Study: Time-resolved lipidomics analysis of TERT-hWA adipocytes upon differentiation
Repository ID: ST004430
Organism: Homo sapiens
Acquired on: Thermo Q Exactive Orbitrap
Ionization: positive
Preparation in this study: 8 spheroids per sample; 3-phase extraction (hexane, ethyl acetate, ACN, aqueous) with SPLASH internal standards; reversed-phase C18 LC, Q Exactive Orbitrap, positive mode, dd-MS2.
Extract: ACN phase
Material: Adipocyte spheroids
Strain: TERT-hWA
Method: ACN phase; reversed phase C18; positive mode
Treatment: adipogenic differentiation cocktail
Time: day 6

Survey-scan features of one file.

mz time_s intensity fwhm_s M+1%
659.4820 314 3.9e5 13 73
448.3211 317 3.5e5 11 -
317.3051 317 1.6e5 70 -
637.4687 319 4.3e5 11 75
628.1952 322 7.3e5 14 58
615.4557 322 4.6e5 11 74
358.2506 322 2.4e5 937 -
656.2267 322 1.7e5 14 53
593.4424 325 4.7e5 11 74
284.2949 328 7.4e5 19 21
571.4293 328 4.3e5 14 64
634.4469 328 4.3e5 8 -
571.3787 328 2.7e5 8 -
606.4156 328 2.0e5 8 -
524.4521 330 1.5e5 8 -
549.4163 333 3.6e5 11 74
803.5435 336 6.4e5 46 53
454.2932 336 4.6e5 78 28
527.4033 336 2.7e5 13 75
413.2665 338 1.0e7 75 27
436.3425 341 1.9e7 68 29
391.2845 341 1.8e7 67 26
429.2406 341 2.2e6 75 28
422.3267 341 4.0e5 67 24
450.3580 341 2.4e5 54 24
505.3898 341 2.4e5 11 -
492.4052 344 5.2e5 41 33
590.3974 344 4.9e5 51 -
483.3772 347 1.9e5 19 55
416.3736 349 8.8e6 11 26
371.3158 349 8.0e6 11 24
393.2978 349 6.4e6 11 24
388.3425 349 3.8e6 11 21
409.2719 349 7.7e5 14 31
783.5748 349 5.1e5 11 51
402.3579 349 2.2e5 19 22
562.3662 360 2.8e5 57 -
545.3396 363 3.5e5 54 -
538.1453 363 2.0e5 35 43
591.4011 363 2.0e5 48 -
567.3216 363 1.7e5 54 38
476.3293 365 2.4e6 54 32
478.1784 365 2.8e5 40 37
460.3060 365 2.3e5 54 18
519.3604 368 1.6e5 54 -
504.3606 371 3.6e6 54 33
560.4233 371 2.3e5 54 38
497.2587 371 2.3e5 54 32
481.2846 373 7.8e5 54 32
459.3026 373 7.6e5 54 -
702.2142 373 5.7e5 13 66
983.5653 376 2.4e5 19 64
368.4254 379 4.0e5 40 27
962.6353 379 1.5e5 19 78
419.3160 387 1.5e6 59 27
464.3741 387 1.4e6 64 32
441.2980 387 1.3e6 59 29
457.2719 387 3.3e5 53 31
531.3111 392 1.6e5 11 -
548.3870 397 1.4e6 11 35
503.3290 397 9.8e5 11 33
520.3554 397 5.9e5 11 32
525.3112 397 2.1e5 8 -
442.3318 397 1.8e5 48 39
312.3264 408 3.1e5 21 20
478.3898 416 6.2e5 45 30
433.3318 416 5.6e5 40 29
338.3420 416 5.5e5 14 28
455.3137 416 5.3e5 38 28
575.3741 424 1.8e5 11 -
552.1975 430 9.8e5 27 50
612.1641 430 2.1e5 24 57
776.2330 432 4.0e5 11 74
647.4232 435 1.5e5 11 -
1159.6860 438 1.7e5 11 78
300.8955 443 3.1e5 506 -
702.5078 443 2.7e5 21 48
368.8829 443 2.6e5 493 -
436.8707 443 1.9e5 423 -
290.8667 443 1.6e5 524 -
447.3473 448 5.1e6 40 30
469.3294 448 4.5e6 40 32
492.4053 448 4.3e6 40 34
485.3034 448 1.1e6 40 33
915.6693 448 1.9e5 22 62
576.4054 464 3.4e5 11 42
778.5390 467 2.4e5 21 51
425.3631 470 4.0e5 48 30
461.3631 472 6.1e5 32 -
506.4212 472 5.2e5 32 35
470.4210 472 3.6e5 45 29
483.3452 475 5.9e5 35 36
499.3191 475 1.7e5 32 31
902.5765 480 2.3e5 13 55
876.5607 483 1.5e5 11 54
521.3821 491 2.5e5 19 30
851.2526 491 2.2e5 11 73
544.4579 491 1.6e5 21 35
516.4266 494 3.4e5 21 29
850.2519 494 2.5e5 13 -
804.5540 494 1.6e5 24 54
686.1828 496 1.5e5 16 62
467.3171 499 2.4e5 19 26
626.2162 502 1.4e6 19 56
462.3623 502 2.7e5 24 26
490.3930 502 2.1e5 19 29
654.2476 502 1.5e5 19 62
678.5075 510 4.0e5 24 40
847.6042 510 3.3e5 11 46
675.5442 510 3.3e5 24 43
553.3904 512 3.8e5 13 33
531.4084 512 2.7e5 13 29
754.5388 512 2.0e5 24 50
730.5387 515 7.0e6 24 45
704.5231 515 2.3e6 27 42
701.5599 515 4.0e5 27 49
780.5542 518 8.4e5 24 50
752.5205 523 4.1e5 24 46
759.5880 526 4.1e6 13 43
570.5477 526 1.2e6 11 38
764.5435 526 8.3e5 13 40
742.5619 526 5.4e5 13 49
786.5254 526 4.2e5 13 42
755.5583 526 3.3e5 13 -
688.4920 526 2.8e5 13 41
758.5845 526 2.5e5 13 -
854.5130 526 1.6e5 13 51
1194.8196 531 2.3e5 11 98
756.5548 542 7.1e5 51 45
806.5702 542 5.7e5 27 55
689.5598 552 2.3e5 21 46
924.2713 552 1.9e5 11 92
904.5920 555 5.4e5 13 54
718.5388 555 3.6e5 32 47
744.5546 555 2.9e5 37 49
909.5474 555 1.6e5 11 54
752.4893 568 1.1e6 13 53
353.2477 568 3.4e5 13 27
443.2797 568 2.7e5 13 34
832.5859 568 2.4e5 21 54
544.4580 568 2.1e5 19 32
549.4135 568 1.9e5 19 33
383.2219 568 1.9e5 11 -
547.4000 571 3.3e5 11 34
569.3821 571 2.6e5 11 42
592.4581 571 1.5e5 11 -
700.2351 574 6.0e5 13 66
536.1661 579 1.6e6 21 48
738.6469 592 1.5e7 21 45
758.5693 592 8.6e6 32 47
703.5752 592 4.1e6 21 43
808.5849 592 2.3e6 24 50
760.6286 592 1.8e6 19 42
780.5513 592 7.9e5 27 51
737.6408 592 6.8e5 21 -
725.5571 592 4.1e5 21 52
834.6007 592 3.0e5 24 59
828.6159 592 2.8e5 19 45
722.5122 592 2.7e5 16 50
830.5670 592 1.9e5 21 56
732.5541 595 2.0e7 24 44
706.5385 595 3.4e6 24 44
782.5692 595 2.6e6 22 48
754.5355 595 1.8e6 22 43
822.5230 595 3.6e5 22 48
728.5207 595 2.8e5 22 43
804.5511 595 2.4e5 22 51
739.5968 595 2.4e5 22 37
716.5230 600 4.8e5 16 56
766.5382 603 3.7e5 19 60
690.5072 606 9.2e5 16 39
740.5226 606 4.1e5 16 47
906.6066 606 1.9e5 11 51
784.5842 609 1.6e6 41 51
554.5618 619 2.5e5 16 40
509.5042 622 4.8e5 19 34
531.4862 622 2.3e5 16 40
748.5273 622 1.5e5 16 48
753.6699 628 5.6e5 22 53
753.7244 628 1.5e5 22 -
753.6132 630 1.2e8 25 45
775.5940 630 1.3e7 22 45
843.5818 630 2.5e6 19 44
776.0960 630 1.0e6 19 17
774.5874 630 9.1e5 22 -
764.6026 630 6.3e5 16 86
911.5693 630 5.3e5 22 42
751.5998 630 2.6e5 22 -
979.5572 630 2.2e5 25 68
860.5700 630 1.9e5 22 48
736.6063 630 1.5e5 19 55
752.6073 633 7.4e6 25 -
753.5425 633 8.0e5 25 -
753.5567 633 6.9e5 27 30
791.5662 633 6.4e5 22 36
772.5839 633 6.1e5 33 55
833.5515 633 3.0e5 22 57
753.5219 633 2.6e5 25 -
810.0875 633 1.8e5 14 -
1047.5471 633 1.7e5 22 41
775.0934 633 1.6e5 16 -
746.5696 636 1.0e6 33 49
513.3706 636 1.7e5 14 -
717.5901 636 1.5e5 30 46
720.5536 638 4.1e5 33 57
716.5587 638 2.4e5 35 38
711.5663 641 1.6e6 16 39
724.5272 644 1.1e6 16 42
790.5585 647 4.2e5 22 -
663.4538 649 3.3e7 14 46
680.4802 649 3.1e7 14 46
708.5113 649 3.1e7 14 50
685.4352 649 1.6e7 14 45
764.5733 649 6.1e6 14 55
701.4095 649 3.3e6 16 48
750.5596 649 2.3e6 14 54
736.5428 649 1.5e6 14 54
723.5088 649 1.3e6 14 -
694.4956 649 1.1e6 14 47
726.4621 649 1.1e6 14 51
778.5897 649 3.8e5 11 67
722.5295 649 3.7e5 14 -
784.5287 649 2.2e5 14 64
721.5072 649 2.1e5 13 -
796.5638 649 1.9e5 11 58
792.6045 649 1.6e5 14 -
753.4229 649 1.5e5 14 -
1075.7131 652 2.2e5 19 88
610.1845 655 8.9e6 14 57
786.6013 674 6.7e6 32 49
731.4686 674 2.3e5 13 58
550.2184 674 1.9e5 13 52
808.5835 676 5.6e5 32 46
537.3956 676 3.4e5 16 33
532.4403 676 1.9e5 13 -
750.5452 676 1.7e5 13 -
560.5021 679 2.6e5 13 38
538.5203 679 2.4e5 13 34
760.5859 682 1.3e7 29 47
782.5678 682 1.1e6 29 48
744.5552 682 5.1e5 19 49
850.5549 682 1.9e5 29 48
836.6160 682 1.5e5 62 53
810.6013 684 6.5e5 32 49
718.5395 687 7.1e5 19 43
756.5526 687 2.8e5 32 47
731.6072 687 1.8e5 29 37
734.5705 690 3.7e6 35 46
768.5548 690 6.6e5 16 48
752.5602 703 1.7e5 19 45
537.5361 714 1.3e7 16 38
559.5179 714 7.0e6 16 39
582.5938 714 5.2e6 16 40
638.6565 714 7.3e5 16 43
575.4919 714 5.9e5 16 37
624.6409 714 2.5e5 16 45
568.5784 714 1.7e5 19 42
1096.0467 714 1.7e5 11 69
610.6253 714 1.6e5 16 45
684.2036 722 1.3e7 16 66
712.2348 722 1.5e5 13 65
774.6013 724 2.7e5 53 -
752.5598 732 6.3e5 19 43
702.5433 732 2.7e5 21 43
744.5907 735 2.0e5 37 47
679.4316 735 2.0e5 13 -
744.1709 740 4.0e5 19 69
746.6064 748 2.5e5 48 47
624.2371 754 3.8e6 16 58
814.6329 759 2.1e5 49 55
811.6694 773 1.9e5 41 58
746.5701 775 3.1e5 19 50
788.6170 781 1.1e6 41 50
548.5045 789 1.6e7 19 39
569.4336 789 6.1e6 19 37
576.5355 789 4.8e6 19 41
553.4597 789 2.1e6 19 38
475.4152 789 5.3e5 16 35
562.5201 789 2.5e5 19 45
531.4777 789 2.4e5 16 38
758.2222 794 7.5e6 14 74
565.5674 811 6.4e6 19 40
587.5491 811 3.9e6 19 38
610.6252 811 2.2e6 19 42
666.6878 811 3.8e5 19 45
603.5231 811 3.0e5 19 37
643.5278 811 2.5e5 19 41
638.5723 811 1.6e5 16 45
818.1894 816 2.1e5 19 78
617.5124 819 1.7e5 16 40
698.2557 832 6.6e6 16 68
726.2870 832 1.8e5 13 -
813.6852 850 3.6e5 62 54
832.2412 864 2.3e6 16 79
647.4593 867 4.1e6 16 46
429.2407 867 6.5e5 946 31
787.6695 878 1.6e5 51 -
772.2744 899 3.1e6 16 72
593.5986 904 1.2e6 21 41
615.5805 904 6.9e5 21 46
638.6565 904 3.7e5 21 43
906.2603 923 5.9e5 13 83
846.2934 960 5.5e5 16 78
815.7011 968 1.8e5 53 61
980.2796 979 2.3e5 13 84
1054.2981 1029 1.5e5 13 100
1128.3169 1075 1.5e5 11 106
317.1152 1131 2.1e5 930 -
702.8642 1163 3.1e5 903 -
490.8699 1178 1.8e5 962 -
705.5834 1178 1.7e5 21 52
351.0996 1186 2.9e5 933 -
498.9019 1213 9.3e5 959 -
838.8391 1213 1.6e5 845 -
556.8606 1216 4.6e5 957 -
770.8516 1224 2.2e5 855 -
430.9143 1226 1.4e6 962 -
900.8025 1234 1.6e5 16 61
905.7572 1237 1.8e5 19 53
634.8768 1245 4.3e5 946 -
879.7420 1245 2.5e5 19 64
874.7865 1245 2.3e5 19 60
692.8355 1263 2.9e5 941 -
566.8894 1274 6.2e5 951 -
359.2407 1274 1.8e5 783 -
902.8179 1290 2.6e5 27 55
907.7734 1290 2.2e5 24 71
881.7576 1301 2.4e5 19 51
876.8022 1301 2.2e5 19 61
760.8229 1314 2.0e5 890 -
614.8193 1346 1.5e5 932 -
583.8797 1362 1.5e5 906 -
515.8923 1378 1.8e5 911 -
624.8480 1383 3.3e5 954 -
314.2692 1465 1.8e5 1099 -
526.4322 1617 4.3e5 1217 -
600.4687 1617 1.6e5 840 -
391.2846 1622 8.8e6 782 26
548.5045 1622 3.6e6 487 40
259.1907 1622 5.4e5 862 -
251.0470 1622 4.3e5 854 -
664.4578 1622 3.0e5 537 -
289.2739 1622 2.5e5 872 -
422.3268 1622 1.7e5 795 -
370.1288 1622 1.7e5 628 -
269.2478 1624 1.7e5 896 -
294.1550 1627 2.3e5 755 -
279.2320 1627 1.7e5 745 -
319.2246 1630 1.7e5 977 -
327.0783 1632 1.4e6 750 -
280.1627 1632 1.3e6 782 -
252.9975 1632 1.6e5 729 -
450.3582 1632 1.5e5 630 -
331.2027 1635 2.6e5 633 -
420.3195 1635 1.8e5 601 -
428.1992 1635 1.5e5 819 -
378.2490 1640 3.8e5 779 -
308.2798 1640 3.5e5 1306 -
330.9002 1640 1.8e5 386 -
283.2634 1645 4.9e5 1384 -
399.2296 1648 3.0e5 856 -
492.4054 1651 5.4e5 636 -
393.2896 1653 2.1e5 264 -
328.0117 1656 3.1e5 702 -
363.2530 1656 2.0e5 655 22
329.0053 1659 2.8e6 867 -
304.2485 1659 7.6e5 655 -
369.1253 1659 6.8e5 790 -
419.3160 1659 6.2e5 697 -
468.3902 1659 3.4e5 1177 -
271.1460 1661 4.4e5 724 -
313.1436 1664 3.1e6 870 -
371.3159 1664 8.1e5 724 -
363.1719 1664 2.0e5 939 -
493.4089 1664 1.9e5 437 -
356.2794 1664 1.5e5 614 -
414.3133 1666 1.7e5 471 -
286.9584 1669 1.4e6 492 -
492.4419 1669 1.6e5 338 -
251.1856 1672 6.4e5 1252 -
253.1801 1672 1.8e5 726 -
327.0083 1674 2.9e6 862 -
361.2224 1677 3.9e5 697 -
334.1862 1677 1.5e5 599 -
277.1286 1682 5.9e5 883 -
279.1593 1685 7.4e6 816 -
255.1594 1685 3.2e5 638 -
262.9129 1685 2.0e5 323 -
482.4058 1690 5.3e5 1276 -
287.2219 1690 4.4e5 604 -
314.1470 1698 7.0e5 803 -
394.3531 1698 5.4e5 1279 -
331.0023 1703 9.2e5 846 -
255.2321 1706 2.0e5 824 -
264.2536 1709 2.5e5 1022 -
272.1859 1709 2.5e5 793 -
372.3196 1709 2.0e5 700 -
478.3898 1711 3.1e5 670 -
328.0816 1714 2.5e5 729 -
284.9614 1716 1.5e6 514 -
